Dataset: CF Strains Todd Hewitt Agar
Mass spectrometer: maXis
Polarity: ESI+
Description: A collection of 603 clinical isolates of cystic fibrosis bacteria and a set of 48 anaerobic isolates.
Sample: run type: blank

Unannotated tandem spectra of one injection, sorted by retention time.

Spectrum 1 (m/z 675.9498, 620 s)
peak 675.950 1000; peak 157.101 588; peak 673.551 583; peak 206.135 494; peak 672.924 462; peak 133.938 443; peak 673.482 430; peak 336.987 424; peak 233.176 392; peak 610.899 386; peak 256.765 380; peak 385.071 380; peak 159.134 374; peak 252.872 374; peak 469.399 374; peak 132.099 367; peak 284.817 367; peak 290.356 367; peak 201.812 354; peak 264.180 354; peak 591.462 354; peak 672.618 354; peak 223.908 348; peak 371.161 348; peak 444.374 348; peak 99.078 335; peak 80.948 329; peak 411.248 323

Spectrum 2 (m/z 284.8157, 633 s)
peak 186.059 1000; peak 175.066 790; peak 202.082 749; peak 171.912 455; peak 174.057 455; peak 144.957 448; peak 110.085 441; peak 140.962 427; peak 100.074 420; peak 177.074 413; peak 176.076 399; peak 179.109 385; peak 188.070 385; peak 201.031 378; peak 233.896 364; peak 161.015 357; peak 165.921 350; peak 109.103 343; peak 162.104 329; peak 197.146 329; peak 240.238 322; peak 283.290 294; peak 125.114 280; peak 204.140 273; peak 157.022 259; peak 216.103 252; peak 220.087 245; peak 282.280 245

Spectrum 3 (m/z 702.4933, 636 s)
peak 700.464 1000; peak 206.134 807; peak 217.151 807; peak 292.235 771; peak 215.162 752; peak 177.118 725; peak 316.168 707; peak 615.226 670; peak 157.120 661; peak 302.201 651; peak 698.431 633; peak 417.247 624; peak 257.122 615; peak 698.974 615; peak 216.919 605; peak 537.525 605; peak 589.043 605; peak 469.298 596; peak 531.266 587; peak 698.538 560; peak 299.078 550; peak 551.259 542; peak 115.077 532; peak 239.862 532; peak 526.963 532; peak 659.439 532; peak 661.477 532; peak 699.492 532

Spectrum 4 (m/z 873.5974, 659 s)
peak 873.601 1000; peak 244.168 369; peak 186.122 360; peak 175.135 340; peak 871.119 320; peak 117.089 314; peak 487.329 302; peak 569.873 235; peak 185.112 206; peak 721.442 206; peak 234.181 198; peak 302.205 198; peak 442.348 192; peak 501.986 192; peak 215.146 186; peak 206.147 174; peak 144.998 172; peak 351.266 172; peak 677.432 172; peak 871.662 172; peak 200.115 169; peak 229.135 169; peak 786.554 169; peak 115.071 166; peak 157.122 166; peak 273.193 166; peak 331.225 163; peak 505.854 163

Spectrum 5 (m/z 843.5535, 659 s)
peak 843.553 1000; peak 200.120 239; peak 87.046 222; peak 203.127 222; peak 841.573 217; peak 117.093 197; peak 291.216 182; peak 229.144 153; peak 87.066 150; peak 841.081 150; peak 233.174 131; peak 159.156 128; peak 264.184 128; peak 215.143 126; peak 293.130 116; peak 173.118 113; peak 318.793 111; peak 175.135 109; peak 706.468 109; peak 189.906 103; peak 345.722 103; peak 399.243 103; peak 185.110 99; peak 533.335 99; peak 269.137 97; peak 570.984 97; peak 206.899 96; peak 262.167 94

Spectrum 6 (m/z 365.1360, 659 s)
peak 206.147 1000; peak 250.183 988; peak 256.256 802; peak 352.194 766; peak 129.876 729; peak 209.149 729; peak 183.189 716; peak 184.886 704; peak 363.191 704; peak 363.153 679; peak 187.152 605; peak 345.186 556; peak 149.130 519; peak 166.151 469; peak 226.946 444; peak 47.000 432; peak 306.317 407

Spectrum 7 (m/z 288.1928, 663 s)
peak 288.194 1000; peak 175.063 979; peak 147.071 325; peak 146.063 273; peak 188.065 262; peak 186.052 260; peak 286.182 200; peak 176.064 185; peak 148.072 152; peak 157.077 142; peak 162.056 142; peak 187.051 131; peak 160.051 129; peak 184.078 129; peak 158.060 125; peak 130.069 123; peak 190.084 123; peak 241.138 123; peak 174.053 119; peak 215.093 119; peak 188.089 117; peak 161.043 108; peak 174.189 106; peak 91.056 104; peak 113.937 104; peak 176.094 104; peak 241.163 102; peak 189.080 96

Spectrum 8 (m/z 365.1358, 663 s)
peak 100.112 1000; peak 324.331 861; peak 305.216 785; peak 349.309 696; peak 161.016 671; peak 193.042 646; peak 319.217 620; peak 138.902 570; peak 184.164 544; peak 141.073 532; peak 151.037 494; peak 159.970 481; peak 363.185 468; peak 238.006 456; peak 308.276 304

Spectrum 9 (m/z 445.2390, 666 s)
peak 445.237 1000; peak 399.234 796; peak 443.333 250; peak 385.122 216; peak 233.084 213; peak 228.133 182; peak 284.310 179; peak 346.901 176; peak 80.946 173; peak 339.181 173; peak 400.229 170; peak 162.043 167; peak 374.707 154; peak 387.239 151; peak 385.434 148; peak 442.394 148; peak 219.129 139; peak 388.406 139; peak 291.213 136; peak 443.393 136; peak 245.099 133; peak 379.218 130; peak 334.325 123; peak 223.001 120; peak 342.178 117; peak 176.067 105; peak 184.885 105; peak 400.284 102

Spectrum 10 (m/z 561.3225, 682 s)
peak 559.515 1000; peak 559.373 555; peak 561.323 445; peak 515.314 310; peak 559.458 117; peak 481.460 114; peak 217.103 110; peak 558.445 105; peak 526.327 103; peak 184.885 101; peak 513.784 101; peak 175.042 98; peak 311.269 98; peak 556.961 98; peak 308.344 96; peak 495.223 96; peak 107.967 94; peak 304.985 93; peak 375.329 93; peak 190.898 89; peak 559.574 85; peak 164.012 84; peak 473.312 82; peak 557.806 80; peak 158.961 78; peak 213.013 78; peak 385.194 78; peak 529.502 78

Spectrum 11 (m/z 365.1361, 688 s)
peak 90.974 1000; peak 184.889 958; peak 161.011 792; peak 162.049 792; peak 156.137 722; peak 183.182 694; peak 351.424 694; peak 328.295 639; peak 307.189 542; peak 363.170 500; peak 184.165 458; peak 184.187 444; peak 363.211 431; peak 90.993 389; peak 308.095 319

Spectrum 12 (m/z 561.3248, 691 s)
peak 559.514 1000; peak 561.321 601; peak 559.380 430; peak 559.574 204; peak 263.128 141; peak 516.322 135; peak 432.020 133; peak 283.082 128; peak 288.216 122; peak 495.429 120; peak 113.958 114; peak 266.840 114; peak 433.256 114; peak 558.482 113; peak 243.937 109; peak 132.985 107; peak 175.038 105; peak 427.269 105; peak 361.141 103; peak 434.329 101; peak 331.175 99; peak 107.970 98; peak 488.340 98; peak 515.324 98; peak 184.888 96; peak 218.915 96; peak 290.729 96; peak 449.904 96

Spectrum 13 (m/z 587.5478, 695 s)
peak 587.549 1000; peak 176.063 230; peak 216.923 212; peak 317.241 180; peak 562.349 175; peak 213.116 165; peak 330.080 158; peak 585.389 148; peak 585.671 146; peak 475.228 138; peak 447.254 136; peak 124.122 133; peak 186.997 128; peak 371.165 126; peak 487.313 121; peak 113.130 119; peak 175.042 119; peak 584.638 119; peak 585.539 116; peak 291.224 114; peak 199.133 111; peak 218.924 111; peak 508.228 111; peak 585.449 111; peak 171.061 109; peak 250.174 109; peak 347.799 109; peak 362.953 109

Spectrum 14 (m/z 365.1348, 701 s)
peak 172.039 1000; peak 88.074 800; peak 162.043 757; peak 158.963 714; peak 184.884 714; peak 303.037 700; peak 349.319 671; peak 217.053 657; peak 184.186 643; peak 326.358 614; peak 338.174 571; peak 241.168 557; peak 90.974 514; peak 166.168 500; peak 324.325 414

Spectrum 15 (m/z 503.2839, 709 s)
peak 503.279 1000; peak 399.232 295; peak 457.278 176; peak 107.966 152; peak 233.911 150; peak 229.015 147; peak 259.113 147; peak 80.945 145; peak 110.060 143; peak 329.242 143; peak 359.006 141; peak 96.922 138; peak 162.140 138; peak 305.157 127; peak 184.888 125; peak 216.920 125; peak 485.152 121; peak 262.951 116; peak 331.168 116; peak 461.436 116; peak 200.105 114; peak 437.242 114; peak 368.988 112; peak 501.315 112; peak 203.176 109; peak 135.084 105; peak 270.977 103; peak 314.105 100

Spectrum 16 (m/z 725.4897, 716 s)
peak 685.440 1000; peak 686.446 514; peak 186.128 370; peak 344.245 304; peak 257.164 292; peak 286.847 254; peak 295.852 251; peak 267.171 238; peak 687.431 229; peak 272.198 226; peak 203.128 216; peak 457.256 213; peak 654.095 213; peak 294.939 210; peak 723.644 207; peak 229.135 204; peak 496.340 204; peak 200.121 198; peak 484.726 198; peak 87.043 194; peak 302.208 188; peak 216.921 185; peak 607.000 185; peak 643.941 182; peak 218.923 172; peak 497.914 172; peak 721.476 172; peak 722.497 172

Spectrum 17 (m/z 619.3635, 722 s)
peak 619.363 1000; peak 617.468 203; peak 573.356 195; peak 162.049 181; peak 264.179 149; peak 616.577 145; peak 216.919 131; peak 379.744 117; peak 345.166 113; peak 182.973 110; peak 438.292 110; peak 203.064 107; peak 243.939 107; peak 387.120 102; peak 577.398 99; peak 186.125 97; peak 475.303 96; peak 511.003 96; peak 617.450 96; peak 371.235 93; peak 133.081 91; peak 273.159 91; peak 342.725 91; peak 75.098 89; peak 202.009 89; peak 365.223 89; peak 502.340 89; peak 617.399 89

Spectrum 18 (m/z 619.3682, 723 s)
peak 619.365 1000; peak 176.065 208; peak 573.371 199; peak 617.458 178; peak 243.940 152; peak 616.581 150; peak 158.966 147; peak 584.392 147; peak 560.517 145; peak 198.116 140; peak 359.202 138; peak 372.249 133; peak 477.398 133; peak 162.910 126; peak 204.982 126; peak 433.228 126; peak 269.079 124; peak 400.261 124; peak 524.339 124; peak 617.402 124; peak 184.886 122; peak 282.070 122; peak 425.139 122; peak 126.099 119; peak 213.180 119; peak 281.003 119; peak 216.926 117; peak 347.262 117

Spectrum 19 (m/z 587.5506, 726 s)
peak 587.547 1000; peak 158.964 158; peak 585.545 154; peak 161.021 133; peak 451.313 133; peak 56.997 131; peak 217.049 131; peak 449.187 125; peak 279.937 123; peak 516.327 123; peak 584.379 121; peak 221.050 115; peak 431.323 113; peak 175.030 111; peak 544.964 111; peak 120.000 104; peak 176.071 104; peak 199.083 104; peak 201.988 104; peak 444.338 104; peak 566.870 104; peak 97.065 100; peak 443.312 100; peak 469.315 100; peak 489.264 100; peak 294.982 98; peak 322.964 94; peak 252.171 92

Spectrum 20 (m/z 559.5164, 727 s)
peak 559.517 1000; peak 90.975 201; peak 557.432 171; peak 515.323 169; peak 115.077 163; peak 557.479 159; peak 357.156 141; peak 133.086 131; peak 532.876 131; peak 123.043 129; peak 140.041 129; peak 226.957 129; peak 421.152 129; peak 359.115 121; peak 371.160 121; peak 103.945 119; peak 145.089 119; peak 216.920 119; peak 222.981 119; peak 307.303 117; peak 288.155 115; peak 260.984 111; peak 536.871 111; peak 414.229 109; peak 193.012 107; peak 242.229 107; peak 555.374 107; peak 268.980 105

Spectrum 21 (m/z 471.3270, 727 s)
peak 471.326 1000; peak 427.264 321; peak 469.312 257; peak 329.178 241; peak 169.082 232; peak 90.976 225; peak 469.382 222; peak 148.933 209; peak 199.135 206; peak 185.881 200; peak 431.338 200; peak 117.097 197; peak 172.034 194; peak 104.975 190; peak 333.000 184; peak 184.110 181; peak 356.077 181; peak 270.983 175; peak 176.068 171; peak 253.166 168; peak 216.918 165; peak 286.046 165; peak 142.940 159; peak 401.287 152; peak 185.976 146; peak 436.219 146; peak 428.222 140; peak 118.084 136

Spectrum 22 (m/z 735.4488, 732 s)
peak 735.460 1000; peak 733.532 317; peak 226.949 214; peak 173.149 185; peak 733.661 162; peak 234.184 150; peak 648.028 143; peak 107.961 141; peak 597.482 141; peak 227.974 136; peak 140.964 134; peak 383.275 134; peak 653.332 131; peak 157.121 129; peak 733.507 129; peak 88.046 122; peak 216.925 122; peak 429.090 122; peak 528.873 122; peak 650.910 122; peak 371.171 117; peak 534.070 117; peak 212.089 115; peak 272.972 115; peak 588.965 115; peak 222.118 110; peak 479.266 110; peak 654.949 110

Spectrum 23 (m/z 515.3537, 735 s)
peak 515.354 1000; peak 243.933 198; peak 176.064 156; peak 158.968 138; peak 313.195 108; peak 106.949 106; peak 411.259 103; peak 181.948 101; peak 513.091 101; peak 107.966 99; peak 216.922 95; peak 184.888 90; peak 448.267 90; peak 387.250 88; peak 430.957 88; peak 456.439 86; peak 182.893 84; peak 90.980 83; peak 134.016 81; peak 513.339 81; peak 162.048 79; peak 274.271 79; peak 371.161 79; peak 496.978 79; peak 513.427 79; peak 226.952 77; peak 257.256 77; peak 446.324 77

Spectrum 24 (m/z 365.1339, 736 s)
peak 162.043 1000; peak 92.058 983; peak 229.038 983; peak 124.086 950; peak 236.028 900; peak 323.163 817; peak 217.863 783; peak 322.173 783; peak 161.020 733; peak 183.175 700; peak 228.031 667; peak 132.989 650; peak 90.978 617; peak 277.252 600; peak 191.025 583; peak 184.893 567; peak 242.092 567; peak 322.245 567

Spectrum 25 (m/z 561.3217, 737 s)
peak 561.321 1000; peak 559.514 812; peak 559.382 646; peak 515.317 347; peak 162.048 263; peak 161.014 237; peak 447.302 160; peak 516.319 160; peak 172.119 155; peak 298.033 155; peak 357.144 155; peak 542.341 141; peak 163.056 134; peak 294.935 134; peak 303.148 129; peak 355.176 129; peak 359.973 129; peak 477.190 129; peak 158.962 122; peak 457.274 122; peak 437.258 117; peak 310.306 115; peak 523.408 115; peak 226.947 113; peak 427.217 113; peak 162.991 108; peak 227.197 108; peak 497.242 108

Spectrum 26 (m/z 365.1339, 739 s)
peak 277.172 1000; peak 184.121 903; peak 149.137 875; peak 183.182 875; peak 241.041 861; peak 324.328 833; peak 275.121 750; peak 90.978 722; peak 161.022 722; peak 227.131 722; peak 257.814 681; peak 299.232 653; peak 349.311 653; peak 363.167 625; peak 351.179 597; peak 298.318 583; peak 344.742 403; peak 299.676 389

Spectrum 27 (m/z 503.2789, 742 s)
peak 503.276 1000; peak 458.274 208; peak 399.228 202; peak 457.276 165; peak 135.000 141; peak 213.018 135; peak 357.186 125; peak 217.085 120; peak 130.159 118; peak 252.870 118; peak 371.152 116; peak 124.085 114; peak 216.938 114; peak 277.118 114; peak 501.317 112; peak 443.253 107; peak 400.962 101; peak 417.241 101; peak 379.162 97; peak 172.996 96; peak 269.967 96; peak 305.158 94; peak 401.228 92; peak 176.063 90; peak 242.933 90; peak 184.981 86; peak 241.000 86; peak 107.969 84

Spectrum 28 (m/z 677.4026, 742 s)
peak 677.395 1000; peak 675.549 246; peak 675.503 165; peak 551.448 163; peak 215.138 155; peak 593.359 148; peak 583.887 140; peak 412.124 136; peak 200.947 134; peak 470.844 134; peak 243.944 129; peak 495.252 127; peak 165.162 121; peak 285.238 121; peak 281.277 111; peak 419.237 109; peak 674.481 109; peak 564.420 104; peak 665.061 104; peak 586.292 102; peak 158.967 100; peak 242.964 100; peak 371.257 98; peak 631.411 98; peak 675.453 98; peak 313.278 96; peak 395.183 96; peak 455.032 96

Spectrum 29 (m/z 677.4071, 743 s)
peak 677.406 1000; peak 675.550 196; peak 225.106 161; peak 631.393 161; peak 270.976 158; peak 443.333 158; peak 322.169 156; peak 336.917 149; peak 272.974 147; peak 286.909 147; peak 329.734 147; peak 624.667 147; peak 639.013 145; peak 117.090 138; peak 142.941 138; peak 355.078 138; peak 402.217 135; peak 338.974 133; peak 473.251 133; peak 675.505 133; peak 90.972 130; peak 278.195 124; peak 178.112 119; peak 495.256 119; peak 527.285 119; peak 544.880 119; peak 640.456 117; peak 489.378 114

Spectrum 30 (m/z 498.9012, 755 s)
peak 226.951 1000; peak 158.963 880; peak 496.339 263; peak 87.045 229; peak 107.973 160; peak 372.163 141; peak 289.293 137; peak 497.379 137; peak 258.276 132; peak 90.976 130; peak 133.086 126; peak 176.060 124; peak 313.220 124; peak 371.168 120; peak 120.983 118; peak 398.135 118; peak 229.066 115; peak 265.066 113; peak 459.341 113; peak 172.071 111; peak 118.095 109; peak 159.966 109; peak 497.324 109; peak 175.130 107; peak 283.263 107; peak 225.052 105; peak 388.406 103; peak 495.809 103

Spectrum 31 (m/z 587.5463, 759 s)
peak 587.544 1000; peak 216.922 174; peak 585.538 143; peak 175.954 115; peak 176.994 113; peak 132.987 111; peak 161.015 111; peak 99.078 110; peak 292.299 104; peak 178.120 102; peak 107.969 94; peak 385.178 94; peak 80.949 93; peak 451.077 93; peak 158.965 89; peak 176.064 88; peak 305.680 88; peak 585.464 88; peak 289.096 86; peak 184.890 85; peak 565.387 85; peak 103.026 83; peak 523.140 83; peak 90.979 80; peak 433.142 80; peak 471.355 80; peak 585.341 80; peak 97.025 78

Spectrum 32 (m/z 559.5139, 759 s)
peak 559.512 1000; peak 216.922 235; peak 557.460 233; peak 470.410 172; peak 556.586 172; peak 107.967 168; peak 557.384 163; peak 168.031 152; peak 184.886 152; peak 515.315 152; peak 192.106 145; peak 379.198 141; peak 557.521 141; peak 371.158 139; peak 148.938 136; peak 417.153 136; peak 369.227 134; peak 328.844 132; peak 525.853 132; peak 357.146 130; peak 307.190 128; peak 179.114 123; peak 516.834 123; peak 217.088 119; peak 379.109 119; peak 487.297 119; peak 233.172 116; peak 240.018 114

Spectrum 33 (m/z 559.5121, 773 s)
peak 559.514 1000; peak 515.319 264; peak 162.046 172; peak 176.997 172; peak 557.428 162; peak 557.477 160; peak 132.982 153; peak 399.245 153; peak 114.976 149; peak 380.228 144; peak 135.030 140; peak 226.947 138; peak 158.968 135; peak 521.436 135; peak 557.369 129; peak 352.954 126; peak 483.245 126; peak 501.413 126; peak 405.272 124; peak 249.154 122; peak 323.115 122; peak 487.287 122; peak 271.240 120; peak 513.337 117; peak 334.022 115; peak 373.166 115; peak 135.001 113; peak 145.110 113

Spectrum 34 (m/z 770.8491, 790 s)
peak 226.953 1000; peak 430.912 258; peak 158.968 216; peak 294.939 211; peak 243.961 139; peak 488.814 137; peak 362.928 130; peak 363.021 130; peak 434.871 119; peak 195.000 117; peak 110.079 114; peak 242.018 114; peak 216.921 110; peak 636.260 110; peak 304.976 108; peak 482.178 106; peak 567.887 106; peak 122.928 104; peak 184.067 104; peak 164.011 103; peak 428.839 103; peak 396.903 101; peak 367.420 99; peak 498.901 99; peak 544.767 99; peak 768.472 99; peak 108.056 96; peak 133.088 94

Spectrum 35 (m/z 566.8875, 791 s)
peak 226.951 1000; peak 158.964 711; peak 90.976 226; peak 564.607 193; peak 362.925 163; peak 294.932 122; peak 162.048 105; peak 284.149 91; peak 294.875 91; peak 294.967 91; peak 196.995 86; peak 160.959 81; peak 160.982 81; peak 228.945 79; peak 565.127 78; peak 151.952 76; peak 200.947 76; peak 389.268 76; peak 364.928 75; peak 301.907 72; peak 408.117 69; peak 387.078 68; peak 184.882 66; peak 436.983 66; peak 159.968 65; peak 227.953 65; peak 310.310 65; peak 412.970 65
